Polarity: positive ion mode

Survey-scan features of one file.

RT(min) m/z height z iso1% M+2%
5.07 702.162 2.5e1 - - -
5.07 624.268 2.9e1 - - -
5.08 341.138 2.7e1 - - -
5.08 102.092 1.8e1 - - -
5.10 130.965 5.1e1 - - -
5.11 347.070 5.7e1 - - -
5.11 307.104 5.6e1 - - -
5.12 442.221 6.3e1 - - -
5.12 163.059 2.9e1 - - -
5.12 594.269 4.3e1 - - -
5.13 186.957 2.9e1 - - -
5.14 351.069 4.9e1 - - -
5.16 594.261 4.2e1 - - -
5.17 141.961 4.5e1 - - -
5.17 102.090 1.3e1 - - -
5.18 112.015 2.0e1 - - -
5.18 537.251 1.5e1 - - -
5.19 128.953 4.5e1 - - -
5.19 609.171 1.9e1 - - -
5.20 110.018 1.6e1 - - -
5.20 171.993 1.5e1 - - -
5.23 741.207 2.6e1 - - -
5.23 191.144 2.4e1 - - -
5.23 357.129 4.5e1 - - -
5.23 416.261 3.1e1 - - -
5.23 191.141 2.8e1 - - -
5.24 401.161 6.3e1 - - -
5.24 550.240 2.6e1 - - -
5.25 186.957 2.6e1 - - -
5.26 862.184 4.8e1 - - -
5.26 263.980 3.0e1 - - -
5.26 105.032 2.6e1 - - -
5.26 565.171 1.4e1 - - -
5.27 891.172 6.8e1 - - -
5.27 141.958 5.1e1 - - -
5.28 102.091 1.4e1 - - -
5.30 592.048 5.7e1 - - -
5.30 1040.182 5.4e1 1 69 -
5.30 1530.280 5.3e1 1 123 -
5.30 983.238 4.3e1 - - -
